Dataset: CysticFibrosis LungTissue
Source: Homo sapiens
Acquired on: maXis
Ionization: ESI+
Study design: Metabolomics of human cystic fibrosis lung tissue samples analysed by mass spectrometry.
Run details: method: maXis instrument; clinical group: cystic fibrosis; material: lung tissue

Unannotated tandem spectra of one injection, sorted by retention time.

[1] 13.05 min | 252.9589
data <- data.frame(mz = c(176.9013, 195.9107, 198.9308, 213.9210, 216.9380, 217.9303, 232.9302, 234.9511, 235.9525, 236.9454),
  rel = c(10, 14, 39, 22, 38, 12, 11, 100, 13, 18))

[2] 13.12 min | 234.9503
data <- data.frame(mz = c(167.9182, 168.9243, 198.9315, 200.9491, 216.9398, 218.9336, 221.9269, 227.1134, 230.9277, 234.9507),
  rel = c(13, 12, 49, 16, 67, 12, 17, 13, 12, 100))

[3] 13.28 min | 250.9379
data <- data.frame(mz = c(163.9583, 191.9440, 198.9321, 200.9441, 216.9403, 221.9218, 230.9318, 234.9511, 235.9487, 248.9524),
  rel = c(10, 17, 25, 11, 39, 11, 19, 100, 10, 12))

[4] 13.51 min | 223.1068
data <- data.frame(mz = c(103.0553, 120.0806, 130.0656, 132.0432, 158.0630, 175.0856, 180.9494, 184.9662, 221.0948, 223.1081),
  rel = c(20, 100, 23, 17, 12, 17, 13, 32, 21, 11))

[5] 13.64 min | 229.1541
data <- data.frame(mz = c(116.0696, 164.9259, 168.9534, 177.9075, 182.9295, 186.9708, 191.9446, 198.0108, 212.9204, 229.1558),
  rel = c(100, 16, 10, 10, 14, 11, 21, 10, 14, 50))

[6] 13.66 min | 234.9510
data <- data.frame(mz = c(133.9851, 152.9595, 158.9274, 180.9195, 198.9312, 208.9316, 216.9436, 217.9438, 233.1648, 234.9520),
  rel = c(16, 13, 16, 16, 62, 13, 15, 18, 16, 100))

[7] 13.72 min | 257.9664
data <- data.frame(mz = c(132.1037, 133.9794, 197.1305, 198.9305, 216.9440, 225.1255, 232.9234, 234.9510, 234.9780, 243.1342),
  rel = c(30, 15, 77, 18, 24, 22, 15, 45, 20, 100))

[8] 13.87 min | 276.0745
data <- data.frame(mz = c(180.9504, 198.9308, 214.9179, 216.9440, 217.9402, 234.9534, 235.9469, 252.9309, 254.9402, 257.9678),
  rel = c(15, 45, 10, 38, 9, 100, 11, 14, 8, 11))

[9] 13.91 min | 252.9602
data <- data.frame(mz = c(198.9319, 212.9214, 213.9176, 216.9418, 230.9286, 234.9520, 235.9494, 236.9544, 239.9378, 252.9617),
  rel = c(49, 11, 16, 52, 13, 100, 13, 12, 12, 18))

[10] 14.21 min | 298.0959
data <- data.frame(mz = c(136.0630, 137.0645, 140.9174, 158.9286, 230.9304, 250.9448, 257.2439, 258.9098, 296.1322, 298.0974),
  rel = c(100, 16, 11, 8, 14, 11, 8, 16, 9, 17))

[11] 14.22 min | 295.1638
data <- data.frame(mz = c(136.0632, 214.9172, 232.9212, 250.9459, 251.9397, 267.9173, 269.9146, 276.1371, 277.1172, 281.9074),
  rel = c(100, 9, 9, 9, 8, 8, 9, 15, 10, 11))

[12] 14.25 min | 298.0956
data <- data.frame(mz = c(136.0625, 137.0654, 140.9162, 158.9292, 296.2156, 298.0953),
  rel = c(100, 7, 4, 4, 11, 10))

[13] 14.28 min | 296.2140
data <- data.frame(mz = c(119.0332, 136.0627, 137.0608, 158.1185, 158.9334, 214.9181, 232.9284, 250.9354, 274.2040, 296.2154),
  rel = c(6, 100, 9, 15, 5, 6, 10, 6, 4, 93))

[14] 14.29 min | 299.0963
data <- data.frame(mz = c(136.0619, 137.0630, 158.1213, 158.9270, 159.1140, 212.9309, 214.9198, 232.9268, 296.2109, 296.7162),
  rel = c(100, 10, 15, 10, 11, 10, 17, 12, 26, 89))

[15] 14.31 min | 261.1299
data <- data.frame(mz = c(124.9751, 149.0430, 198.9313, 208.9262, 215.1320, 226.9271, 234.9513, 244.9364, 248.9411, 261.1317),
  rel = c(10, 7, 8, 9, 7, 8, 10, 18, 7, 100))

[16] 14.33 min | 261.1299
data <- data.frame(mz = c(133.9801, 198.9319, 199.9308, 208.9244, 212.9172, 213.9338, 216.9360, 234.9496, 244.9351, 261.1326),
  rel = c(9, 8, 7, 4, 5, 5, 7, 6, 11, 100))

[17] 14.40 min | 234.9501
data <- data.frame(mz = c(120.0820, 166.0891, 184.9461, 191.9428, 198.9331, 199.9197, 200.9453, 202.9683, 216.9432, 234.9521),
  rel = c(19, 34, 17, 17, 39, 14, 16, 14, 29, 100))

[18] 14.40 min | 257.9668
data <- data.frame(mz = c(180.9210, 198.9295, 199.9350, 201.9132, 214.9127, 216.9433, 218.9376, 230.9314, 232.9272, 234.9504),
  rel = c(23, 53, 23, 23, 37, 63, 38, 27, 31, 100))

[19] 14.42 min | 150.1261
data <- data.frame(mz = c(110.0119, 116.9312, 119.0118, 120.0861, 134.0931, 134.9395, 135.1049, 136.1075, 142.9864, 150.1289),
  rel = c(11, 19, 7, 12, 32, 9, 100, 9, 8, 62))

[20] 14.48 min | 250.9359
data <- data.frame(mz = c(198.9286, 199.9204, 200.9419, 203.9467, 212.9189, 214.9233, 216.9394, 230.9292, 234.9529, 235.9485),
  rel = c(22, 11, 18, 11, 10, 16, 39, 16, 100, 12))

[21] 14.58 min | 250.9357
data <- data.frame(mz = c(140.0049, 140.9185, 163.9620, 194.9047, 198.9301, 199.9265, 214.9156, 216.9395, 230.9281, 234.9512),
  rel = c(11, 15, 20, 17, 43, 12, 11, 35, 11, 100))

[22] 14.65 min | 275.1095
data <- data.frame(mz = c(134.9439, 180.9494, 198.9323, 212.9186, 216.9413, 234.9516, 235.9523, 252.9621, 257.9636, 275.1108),
  rel = c(11, 12, 64, 9, 47, 100, 13, 24, 14, 67))

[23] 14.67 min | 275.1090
data <- data.frame(mz = c(198.9302, 200.9298, 216.9408, 217.1027, 217.9387, 230.9282, 234.9522, 235.9521, 252.9625, 275.1102),
  rel = c(35, 8, 49, 10, 10, 10, 69, 11, 14, 100))

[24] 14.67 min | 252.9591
data <- data.frame(mz = c(191.9444, 198.9305, 213.9269, 216.9398, 218.9403, 234.9507, 235.9476, 236.9453, 250.9333, 252.9599),
  rel = c(11, 48, 18, 50, 12, 100, 17, 14, 14, 29))

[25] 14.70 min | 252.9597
data <- data.frame(mz = c(163.9666, 198.9312, 216.9419, 230.9331, 232.9285, 234.9521, 235.9514, 236.9479, 239.9330, 252.9606),
  rel = c(16, 35, 39, 17, 22, 100, 15, 20, 16, 16))

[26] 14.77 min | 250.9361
data <- data.frame(mz = c(182.9406, 195.9128, 198.9304, 202.9389, 203.9305, 216.9432, 230.9315, 234.9507, 235.9543, 239.9369),
  rel = c(21, 18, 50, 14, 14, 38, 24, 100, 17, 20))

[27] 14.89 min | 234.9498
data <- data.frame(mz = c(146.9126, 180.9218, 191.9469, 198.9317, 204.9400, 214.9136, 216.9424, 230.9317, 232.9401, 234.9517),
  rel = c(12, 15, 16, 60, 16, 22, 70, 13, 24, 100))

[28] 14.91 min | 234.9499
data <- data.frame(mz = c(173.9301, 180.9224, 182.9370, 184.9461, 191.9391, 198.9305, 200.9477, 214.9236, 216.9423, 234.9516),
  rel = c(14, 17, 15, 15, 15, 36, 15, 15, 44, 100))

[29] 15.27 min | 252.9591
data <- data.frame(mz = c(145.9477, 154.9582, 185.9050, 198.9319, 214.9141, 216.9422, 232.9292, 234.9521, 236.9378, 252.9574),
  rel = c(15, 19, 15, 23, 15, 47, 23, 100, 18, 37))

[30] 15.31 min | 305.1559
data <- data.frame(mz = c(209.8741, 227.8803, 237.8767, 242.9184, 245.8944, 260.9166, 263.9048, 264.9086, 269.9210, 305.1572),
  rel = c(5, 6, 6, 6, 9, 5, 19, 9, 5, 100))

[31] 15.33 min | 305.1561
data <- data.frame(mz = c(203.9122, 227.8839, 233.9061, 237.8787, 245.8926, 260.9198, 263.9047, 264.9055, 265.9017, 305.1575),
  rel = c(3, 5, 3, 3, 6, 4, 13, 4, 2, 100))

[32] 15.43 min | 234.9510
data <- data.frame(mz = c(173.9266, 180.9154, 186.9282, 191.9453, 198.9294, 199.9308, 200.9478, 216.9401, 232.9286, 234.9502),
  rel = c(17, 20, 15, 14, 38, 20, 23, 35, 13, 100))

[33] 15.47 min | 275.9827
data <- data.frame(mz = c(180.9511, 198.9319, 212.9231, 214.9176, 216.9418, 232.9246, 234.9523, 235.9495, 252.9603, 257.9691),
  rel = c(13, 58, 12, 12, 57, 17, 100, 15, 19, 15))

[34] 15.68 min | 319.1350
data <- data.frame(mz = c(159.0245, 222.8876, 232.9314, 260.9075, 261.1312, 261.1631, 269.9241, 272.8989, 297.8900, 319.1368),
  rel = c(10, 10, 11, 9, 20, 11, 13, 9, 10, 100))

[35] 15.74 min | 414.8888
data <- data.frame(mz = c(207.1492, 208.1517, 304.3364, 328.1838, 340.8889, 350.8610, 358.8400, 368.8768, 374.8571, 375.8628),
  rel = c(100, 17, 5, 5, 6, 9, 5, 5, 6, 6))

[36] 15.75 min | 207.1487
data <- data.frame(mz = c(104.9633, 107.0731, 122.0943, 132.0818, 150.0927, 166.9602, 184.9715, 192.9556, 193.9559, 207.1488),
  rel = c(12, 16, 23, 14, 10, 13, 12, 12, 11, 100))

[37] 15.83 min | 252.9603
data <- data.frame(mz = c(172.9704, 198.9301, 199.9213, 214.9210, 216.9439, 218.9418, 230.9319, 234.9510, 236.9454, 239.9381),
  rel = c(11, 46, 12, 15, 37, 18, 15, 100, 12, 11))

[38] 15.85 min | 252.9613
data <- data.frame(mz = c(145.9496, 155.9218, 198.9301, 213.9236, 216.9433, 218.9473, 234.9520, 235.9552, 239.9508, 252.9580),
  rel = c(11, 13, 56, 13, 41, 12, 100, 18, 13, 13))

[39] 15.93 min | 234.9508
data <- data.frame(mz = c(168.9324, 168.9741, 169.9349, 191.9382, 193.9533, 198.9297, 200.9511, 214.9203, 216.9429, 234.9519),
  rel = c(18, 12, 14, 17, 12, 62, 33, 14, 61, 100))

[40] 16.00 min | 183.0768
data <- data.frame(mz = c(115.9663, 124.9786, 133.9798, 139.0523, 141.9617, 142.9853, 154.9548, 161.0667, 163.9646, 183.0762),
  rel = c(25, 16, 29, 12, 13, 22, 12, 42, 17, 100))

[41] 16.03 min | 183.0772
data <- data.frame(mz = c(97.9591, 106.9649, 124.9732, 125.9751, 133.9797, 142.9825, 154.9585, 161.0653, 172.9692, 183.0793),
  rel = c(13, 13, 15, 8, 38, 15, 7, 14, 10, 100))

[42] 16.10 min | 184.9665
data <- data.frame(mz = c(97.9598, 106.9641, 115.9684, 124.9742, 133.9793, 134.9395, 142.9848, 166.9546, 170.9639, 183.0796),
  rel = c(27, 17, 35, 43, 100, 15, 26, 18, 16, 36))

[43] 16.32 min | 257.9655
data <- data.frame(mz = c(158.9278, 198.9276, 212.9230, 214.9198, 216.9398, 217.9352, 230.9305, 234.9515, 250.9393, 252.9618),
  rel = c(17, 57, 18, 19, 47, 24, 16, 100, 16, 26))

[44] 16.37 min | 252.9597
data <- data.frame(mz = c(198.9329, 200.9490, 203.9423, 216.9423, 230.9277, 234.9517, 235.9507, 236.9457, 248.9452, 252.9581),
  rel = c(36, 9, 9, 23, 10, 100, 20, 10, 13, 26))

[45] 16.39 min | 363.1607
data <- data.frame(mz = c(282.8799, 287.8523, 297.8940, 300.8881, 305.1573, 306.1609, 307.1633, 318.9055, 346.8934, 363.1628),
  rel = c(6, 5, 5, 4, 38, 4, 4, 5, 4, 100))

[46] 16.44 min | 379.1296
data <- data.frame(mz = c(145.0120, 163.0310, 177.0369, 189.0473, 247.0802, 320.8855, 327.9203, 329.8863, 340.8931, 379.1323),
  rel = c(14, 23, 15, 13, 15, 17, 15, 14, 12, 100))

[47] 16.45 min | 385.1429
data <- data.frame(mz = c(215.8855, 234.9411, 299.9307, 308.9115, 317.1609, 341.9584, 346.8973, 348.2928, 364.9147, 385.1423),
  rel = c(14, 11, 10, 13, 12, 10, 23, 10, 25, 100))

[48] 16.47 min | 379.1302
data <- data.frame(mz = c(145.0196, 159.0345, 203.0683, 215.0566, 233.0732, 277.0976, 280.9020, 329.8951, 337.8823, 379.1313),
  rel = c(7, 7, 7, 8, 12, 9, 10, 9, 9, 100))

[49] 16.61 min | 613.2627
data <- data.frame(mz = c(94.9199, 139.0865, 390.8440, 393.3412, 435.3432, 437.2365, 438.2395, 439.2378, 517.2529, 613.2598),
  rel = c(7, 8, 7, 5, 5, 100, 19, 6, 5, 18))

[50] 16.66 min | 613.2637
data <- data.frame(mz = c(437.2380, 438.2384, 613.2695),
  rel = c(100, 16, 24))

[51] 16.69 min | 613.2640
data <- data.frame(mz = c(437.2359, 438.2402, 613.2693),
  rel = c(100, 20, 84))

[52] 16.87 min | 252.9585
data <- data.frame(mz = c(158.9261, 163.9626, 198.9291, 216.9413, 230.9283, 232.9287, 234.9514, 235.9471, 239.9404, 252.9607),
  rel = c(20, 16, 29, 47, 29, 14, 100, 12, 19, 35))

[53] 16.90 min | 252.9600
data <- data.frame(mz = c(136.0809, 172.9680, 180.9311, 198.9310, 214.9168, 216.9426, 217.9346, 234.9506, 236.9479, 252.9586),
  rel = c(13, 18, 12, 31, 11, 44, 22, 100, 23, 16))

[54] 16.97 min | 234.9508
data <- data.frame(mz = c(155.9153, 167.9167, 168.9263, 173.9326, 191.9489, 195.9118, 198.9298, 216.9406, 230.9341, 234.9504),
  rel = c(15, 13, 14, 18, 13, 13, 41, 24, 14, 100))

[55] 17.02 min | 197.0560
data <- data.frame(mz = c(126.0402, 138.9625, 145.0163, 146.0411, 156.9714, 159.0472, 168.0560, 174.9735, 195.0910, 197.0569),
  rel = c(12, 19, 10, 24, 37, 12, 35, 19, 18, 100))

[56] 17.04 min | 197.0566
data <- data.frame(mz = c(104.0326, 120.9542, 134.9388, 146.0402, 156.9661, 159.0491, 168.0554, 174.9785, 195.0894, 197.0580),
  rel = c(18, 14, 15, 16, 19, 21, 42, 20, 15, 100))

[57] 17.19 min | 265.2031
data <- data.frame(mz = c(198.1500, 207.1602, 215.1790, 216.9436, 226.9211, 232.9259, 234.9478, 235.1790, 244.1796, 265.2058),
  rel = c(15, 10, 9, 13, 12, 9, 10, 41, 33, 100))

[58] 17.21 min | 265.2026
data <- data.frame(mz = c(198.1576, 199.1606, 206.1706, 207.1640, 215.1782, 228.9241, 235.1752, 244.1770, 244.9386, 265.2034),
  rel = c(21, 5, 16, 16, 6, 5, 30, 28, 7, 100))

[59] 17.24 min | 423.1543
data <- data.frame(mz = c(100.9877, 145.0200, 163.0269, 189.0441, 207.0515, 233.0714, 247.0917, 291.1187, 380.8881, 423.1577),
  rel = c(8, 20, 9, 15, 10, 28, 11, 8, 9, 100))

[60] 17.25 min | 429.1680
data <- data.frame(mz = c(237.0701, 265.1036, 305.1626, 328.1984, 336.8849, 361.3659, 373.8648, 399.8818, 414.8570, 429.1660),
  rel = c(10, 8, 9, 8, 8, 8, 9, 8, 10, 100))
